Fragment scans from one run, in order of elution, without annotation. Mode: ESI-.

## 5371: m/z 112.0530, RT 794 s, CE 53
77.032 2
91.992 3
108.855 2
112.053 100

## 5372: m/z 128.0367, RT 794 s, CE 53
53.459 5
55.854 6
62.192 4
79.454 5
85.602 6
128.037 100

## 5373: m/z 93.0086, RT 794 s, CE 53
50.405 57
62.869 55
93.010 100

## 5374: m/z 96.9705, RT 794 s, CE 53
78.959 100
96.970 7

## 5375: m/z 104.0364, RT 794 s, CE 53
72.009 63
74.025 100
91.992 41
101.896 14
104.037 60

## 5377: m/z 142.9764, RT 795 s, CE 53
78.959 100
91.990 10
96.971 17
137.155 6

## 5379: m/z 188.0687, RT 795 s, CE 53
60.946 80
74.026 100
75.922 74
98.026 98

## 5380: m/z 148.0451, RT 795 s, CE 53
70.909 72
91.993 100
112.012 80
128.921 69

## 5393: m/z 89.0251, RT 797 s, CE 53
50.760 1
51.329 1
66.193 2
71.014 3
89.025 100

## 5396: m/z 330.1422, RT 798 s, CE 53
61.988 100
130.089 8
150.971 6
203.954 7
250.073 7

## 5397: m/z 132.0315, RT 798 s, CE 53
52.802 37
69.247 43
74.518 41
88.041 100
91.852 42
93.280 48
97.314 44

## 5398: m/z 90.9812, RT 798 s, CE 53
50.173 81
51.481 100
57.122 72

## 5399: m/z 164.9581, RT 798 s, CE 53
78.959 100
91.993 11
96.971 23
103.062 13
149.044 12

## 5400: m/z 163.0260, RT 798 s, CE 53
53.759 83
56.940 68
75.436 77
75.813 84
86.508 75
91.992 100
133.583 86

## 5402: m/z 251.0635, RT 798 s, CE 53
61.988 100
91.990 41
210.760 26
221.007 21

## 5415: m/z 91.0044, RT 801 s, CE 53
53.229 100
60.447 99

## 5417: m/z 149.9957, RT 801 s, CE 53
91.991 100
116.006 35
125.029 36
147.037 38
149.997 48

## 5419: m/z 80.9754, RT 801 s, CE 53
53.036 87
55.929 83
58.907 76
60.966 100
63.010 87
66.055 76
71.032 76
71.040 83
71.958 77
76.977 75

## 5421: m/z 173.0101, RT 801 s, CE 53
50.004 100
87.041 97
87.983 91
173.009 89

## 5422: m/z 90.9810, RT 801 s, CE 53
53.640 83
54.425 80
82.482 100
86.088 100

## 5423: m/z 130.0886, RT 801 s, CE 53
51.081 30
61.988 100
72.059 32
121.048 36
130.089 50

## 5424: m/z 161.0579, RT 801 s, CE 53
51.846 33
52.696 34
55.810 33
74.025 100
75.638 42
91.071 39
91.992 58
96.598 42
148.656 43
154.647 51

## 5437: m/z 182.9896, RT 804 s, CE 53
68.996 100
112.987 25

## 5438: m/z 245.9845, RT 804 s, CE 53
61.988 100
62.651 4
84.404 4
84.841 5
85.713 4
91.992 8
97.482 5
104.768 4
240.942 4

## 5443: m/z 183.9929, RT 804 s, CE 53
68.996 100
69.999 52
91.991 39
96.038 20

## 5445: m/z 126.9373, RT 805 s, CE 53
54.139 51
54.263 50
54.436 49
54.741 58
54.882 58
58.645 55
61.344 88
80.816 87
82.947 100
124.554 64

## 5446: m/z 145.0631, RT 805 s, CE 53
56.312 60
59.380 56
61.833 58
62.442 58
74.853 66
83.050 68
91.992 100
129.651 67
138.450 80

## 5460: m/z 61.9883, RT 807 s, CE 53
61.988 100

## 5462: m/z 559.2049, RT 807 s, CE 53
72.058 6
78.959 100
91.991 7
141.109 5
145.050 4
168.045 7
243.085 6
314.297 5
321.215 6
359.731 5

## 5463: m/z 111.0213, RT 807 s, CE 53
50.352 26
61.290 36
62.595 31
64.256 25
68.463 26
78.960 83
91.991 100
111.021 53

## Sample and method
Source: Mus musculus
MS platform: Thermo Q Exactive Orbitrap
Treatment: intracerebroventricular leptin
Dose: 3 µg per mouse
Material: duodenum intestinal content
Time: 4 h after injection
Run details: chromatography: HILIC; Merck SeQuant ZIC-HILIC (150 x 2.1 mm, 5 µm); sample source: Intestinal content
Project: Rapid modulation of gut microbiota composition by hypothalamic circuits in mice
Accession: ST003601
